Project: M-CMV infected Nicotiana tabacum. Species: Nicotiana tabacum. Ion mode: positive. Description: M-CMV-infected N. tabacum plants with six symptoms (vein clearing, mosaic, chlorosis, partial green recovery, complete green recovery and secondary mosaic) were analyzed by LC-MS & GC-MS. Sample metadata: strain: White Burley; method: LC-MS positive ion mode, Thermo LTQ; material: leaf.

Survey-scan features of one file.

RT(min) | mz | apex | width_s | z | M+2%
3.67 | 441.7 | 1.4e4 | 2 | - | -
3.68 | 105.3 | 6.4e4 | 3 | - | -
3.68 | 208.1 | 3.0e4 | 3 | - | -
3.68 | 388.2 | 2.4e4 | 3 | - | -
3.68 | 411.4 | 2.1e4 | 3 | - | -
3.68 | 455.8 | 2.0e4 | 6 | - | -
3.68 | 461.7 | 1.8e4 | 4 | - | -
3.68 | 132.1 | 1.8e4 | 13 | - | -
3.68 | 480.4 | 1.8e4 | 4 | 1 | -
3.68 | 359.4 | 1.7e4 | 3 | - | -
3.68 | 485.4 | 1.5e4 | 2 | - | -
3.69 | 92.1 | 2.6e4 | 5 | - | -
3.69 | 455.4 | 1.9e4 | 10 | - | -
3.69 | 237.2 | 1.9e4 | 5 | - | -
3.69 | 845.5 | 1.6e4 | 2 | 1 | -
3.69 | 308.3 | 1.4e4 | 4 | - | -
3.69 | 371.2 | 1.3e4 | 2 | - | -
3.70 | 379.3 | 5.6e4 | 2 | 1 | -
3.70 | 378.2 | 4.3e4 | 2 | - | -
3.70 | 306.3 | 2.1e4 | 5 | - | -
3.70 | 822.7 | 2.0e4 | 4 | - | -
3.70 | 686.4 | 1.8e4 | 3 | - | -
3.70 | 377.2 | 1.8e4 | 3 | - | -
3.70 | 841.1 | 1.8e4 | 3 | - | -
3.70 | 838.9 | 1.3e4 | 4 | - | -
3.71 | 145.1 | 2.5e4 | 10 | - | -
3.71 | 130.1 | 1.8e4 | 36 | - | -
3.71 | 236.1 | 6.0e4 | 3 | - | -
3.71 | 162.1 | 4.1e4 | 4 | - | -
3.71 | 320.2 | 1.5e4 | 6 | - | -
3.71 | 89.1 | 1.4e4 | 9 | - | -
3.71 | 467.3 | 1.4e4 | 4 | - | -
3.72 | 85.0 | 3.3e4 | 22 | - | -
3.72 | 659.3 | 3.3e4 | 2 | 1 | -
3.72 | 468.3 | 2.9e4 | 2 | - | -
3.72 | 276.2 | 2.5e4 | 4 | - | -
3.72 | 334.2 | 2.2e4 | 5 | - | -
3.72 | 453.6 | 2.0e4 | 3 | - | -
3.72 | 405.1 | 2.0e4 | 2 | - | -
3.72 | 477.4 | 1.9e4 | 3 | - | -
3.72 | 274.3 | 1.8e4 | 7 | - | -
3.72 | 473.3 | 1.8e4 | 6 | - | -
3.72 | 469.3 | 1.7e4 | 2 | - | -
3.72 | 459.5 | 1.7e4 | 9 | - | -
3.72 | 175.1 | 1.6e4 | 6 | - | -
3.72 | 335.4 | 1.4e4 | 2 | - | -
3.72 | 433.3 | 1.4e4 | 3 | - | -
3.72 | 100.0 | 1.4e4 | 22 | - | -
3.72 | 417.5 | 1.4e4 | 4 | - | -
3.72 | 431.4 | 1.3e4 | 5 | - | -
3.73 | 116.0 | 5.0e4 | 20 | - | -
3.73 | 439.4 | 2.3e4 | 2 | - | -
3.73 | 470.2 | 2.0e4 | 2 | - | -
3.73 | 103.1 | 1.9e4 | 18 | - | -
3.73 | 340.4 | 1.8e4 | 2 | - | -
3.73 | 273.2 | 1.7e4 | 5 | - | -
3.73 | 146.1 | 1.7e4 | 24 | - | -
3.73 | 318.3 | 1.6e4 | 3 | - | -
3.73 | 498.7 | 1.6e4 | 4 | - | -
3.73 | 471.3 | 1.5e4 | 4 | - | -
3.73 | 491.6 | 1.5e4 | 6 | - | -
3.73 | 508.5 | 1.4e4 | 3 | - | -
3.73 | 760.3 | 1.4e4 | 7 | - | -
3.74 | 114.0 | 2.1e4 | 23 | - | -
3.74 | 148.1 | 2.0e4 | 12 | - | -
3.74 | 256.2 | 1.9e4 | 4 | - | -
3.74 | 552.6 | 1.7e4 | 8 | - | -
3.74 | 855.4 | 1.6e4 | 6 | - | -
3.74 | 520.6 | 1.5e4 | 6 | - | -
3.74 | 390.0 | 1.5e4 | 2 | - | -
3.74 | 465.4 | 1.4e4 | 11 | - | -
3.74 | 310.3 | 1.4e4 | 8 | - | -
3.74 | 472.6 | 2.3e4 | 3 | - | -
3.74 | 440.6 | 1.9e4 | 8 | - | -
3.75 | 393.3 | 6.5e4 | 2 | 1 | -
3.75 | 176.1 | 3.1e4 | 4 | - | -
3.75 | 387.4 | 2.9e4 | 3 | - | -
3.75 | 370.5 | 2.8e4 | 4 | - | -
3.75 | 303.4 | 2.6e4 | 7 | - | -
3.75 | 365.2 | 2.3e4 | 3 | - | -
3.75 | 473.6 | 1.8e4 | 9 | - | -
3.75 | 442.4 | 1.5e4 | 4 | - | -
3.75 | 142.2 | 1.3e4 | 4 | - | -
3.76 | 350.4 | 2.5e4 | 3 | - | -
3.76 | 472.2 | 1.9e4 | 6 | - | -
3.76 | 370.3 | 1.3e4 | 9 | - | -
3.76 | 535.8 | 1.3e4 | 5 | - | -
3.76 | 285.2 | 4.3e4 | 4 | - | -
3.76 | 401.4 | 4.3e4 | 3 | 1 | -
3.76 | 281.2 | 2.8e4 | 7 | - | -
3.76 | 270.2 | 2.8e4 | 3 | - | -
3.76 | 286.3 | 2.6e4 | 7 | - | -
3.76 | 874.7 | 2.1e4 | 3 | - | -
3.76 | 471.6 | 2.0e4 | 9 | - | -
3.76 | 275.1 | 1.8e4 | 3 | - | -
3.76 | 247.2 | 1.7e4 | 2 | - | -
3.76 | 470.7 | 1.5e4 | 3 | - | -
3.76 | 851.5 | 1.5e4 | 4 | - | -
3.76 | 595.2 | 1.5e4 | 3 | - | -
3.76 | 487.3 | 1.4e4 | 3 | - | -
3.76 | 284.3 | 1.3e4 | 4 | - | -
3.77 | 861.6 | 5.7e4 | 3 | 1 | -
3.77 | 295.9 | 5.0e4 | 10 | - | -
3.77 | 239.1 | 4.3e4 | 3 | - | -
3.77 | 544.6 | 2.4e4 | 8 | - | -
3.77 | 157.1 | 2.2e4 | 23 | - | -
3.78 | 124.0 | 5.3e4 | 60 | - | -
3.78 | 838.5 | 3.0e4 | 3 | - | -
3.78 | 345.3 | 2.0e4 | 2 | - | -
3.78 | 346.3 | 1.5e4 | 3 | - | -
3.78 | 542.6 | 1.4e4 | 5 | - | -
3.78 | 530.4 | 1.3e4 | 5 | - | -
3.80 | 362.3 | 1.8e4 | 4 | - | -
3.80 | 451.3 | 1.8e4 | 2 | - | -
3.80 | 264.1 | 1.3e4 | 4 | - | -
3.80 | 493.3 | 2.8e4 | 2 | - | -
3.80 | 373.4 | 1.7e4 | 3 | - | -
3.80 | 503.7 | 1.4e4 | 3 | - | -
3.81 | 225.1 | 4.5e4 | 3 | - | -
3.81 | 492.4 | 3.5e4 | 2 | - | -
3.81 | 494.4 | 2.6e4 | 2 | - | -
3.81 | 226.2 | 2.2e4 | 4 | - | -
3.82 | 244.1 | 1.7e4 | 15 | - | -
3.82 | 977.5 | 1.5e4 | 3 | - | -
3.82 | 321.3 | 4.8e4 | 2 | - | -
3.82 | 173.1 | 3.9e4 | 3 | - | -
3.82 | 283.3 | 3.2e4 | 3 | - | -
3.82 | 423.4 | 2.5e4 | 2 | - | -
3.82 | 855.9 | 2.2e4 | 4 | - | -
3.82 | 447.3 | 1.7e4 | 2 | - | -
3.82 | 294.3 | 1.4e4 | 5 | - | -
3.83 | 299.1 | 6.5e4 | 2 | - | -
3.83 | 168.0 | 5.8e4 | 3 | - | -
3.83 | 166.2 | 4.9e4 | 3 | - | -
3.83 | 300.1 | 3.7e4 | 2 | - | -
3.83 | 534.1 | 2.4e4 | 3 | 1 | -
3.83 | 246.1 | 2.3e4 | 5 | - | -
3.83 | 408.4 | 1.9e4 | 6 | - | -
3.83 | 288.1 | 1.9e4 | 19 | - | -
3.83 | 298.3 | 1.8e4 | 4 | - | -
3.83 | 511.5 | 1.7e4 | 3 | - | -
3.83 | 315.4 | 1.6e4 | 7 | - | -
3.83 | 282.1 | 1.6e4 | 4 | - | -
3.83 | 539.2 | 1.5e4 | 2 | - | -
3.83 | 456.6 | 1.4e4 | 9 | - | -
3.83 | 856.5 | 1.3e4 | 4 | - | -
3.84 | 149.1 | 5.8e4 | 2 | - | -
3.84 | 185.1 | 5.5e4 | 11 | - | -
3.84 | 312.9 | 2.3e4 | 2 | - | -
3.84 | 311.5 | 1.5e4 | 3 | - | -
3.85 | 86.4 | 4.2e4 | 9 | - | -
3.85 | 251.2 | 3.5e4 | 2 | - | -
3.85 | 314.2 | 1.7e4 | 4 | - | -
3.85 | 273.1 | 1.7e4 | 3 | - | -
3.85 | 384.3 | 1.6e4 | 5 | - | -
3.85 | 231.3 | 1.6e4 | 5 | - | -
3.85 | 252.1 | 1.4e4 | 4 | - | -
3.85 | 555.5 | 1.4e4 | 8 | - | -
3.85 | 258.1 | 4.2e4 | 3 | - | -
3.85 | 345.3 | 2.3e4 | 2 | - | -
3.85 | 360.3 | 2.1e4 | 4 | - | -
3.85 | 263.3 | 1.8e4 | 2 | - | -
3.85 | 518.3 | 1.6e4 | 2 | - | -
3.85 | 268.1 | 1.6e4 | 4 | - | -
3.86 | 377.2 | 6.5e4 | 2 | - | -
3.86 | 383.3 | 2.8e4 | 2 | - | -
3.86 | 382.3 | 2.7e4 | 2 | - | -
3.86 | 361.3 | 1.9e4 | 4 | - | -
3.86 | 533.0 | 1.9e4 | 4 | - | -
3.86 | 441.2 | 1.3e4 | 4 | - | -
3.87 | 319.1 | 6.1e4 | 2 | 1 | -
3.87 | 188.0 | 3.6e4 | 4 | - | -
3.87 | 376.3 | 3.2e4 | 3 | - | -
3.87 | 259.2 | 3.0e4 | 2 | - | -
3.87 | 393.3 | 1.7e4 | 4 | - | -
3.88 | 218.0 | 4.5e4 | 4 | - | -
3.88 | 295.3 | 3.2e4 | 12 | - | -
3.88 | 445.4 | 3.1e4 | 2 | 1 | -
3.88 | 397.5 | 2.2e4 | 3 | - | -
3.88 | 554.3 | 1.6e4 | 9 | - | -
3.88 | 398.3 | 1.6e4 | 3 | - | -
3.88 | 537.1 | 1.4e4 | 4 | - | -
3.88 | 461.5 | 1.3e4 | 8 | - | -
3.88 | 509.8 | 1.3e4 | 4 | - | -
3.88 | 837.1 | 1.3e4 | 3 | - | -
3.88 | 527.9 | 1.3e4 | 2 | - | -
3.89 | 388.3 | 2.0e4 | 7 | - | -
3.89 | 843.5 | 2.0e4 | 2 | - | -
3.89 | 387.6 | 1.4e4 | 3 | - | -
3.90 | 821.1 | 5.2e4 | 3 | 1 | -
3.90 | 105.1 | 3.8e4 | 7 | - | -
3.90 | 313.2 | 3.2e4 | 2 | - | -
3.90 | 823.2 | 2.9e4 | 3 | - | -
3.90 | 837.8 | 2.4e4 | 3 | 1 | -
3.90 | 390.5 | 2.2e4 | 6 | - | -
3.90 | 474.2 | 7.0e4 | 3 | 1 | -
3.90 | 473.4 | 6.9e4 | 3 | - | -
3.90 | 457.2 | 6.9e4 | 2 | 1 | -
3.90 | 479.4 | 4.7e4 | 2 | 1 | -
3.90 | 389.3 | 4.2e4 | 2 | - | -
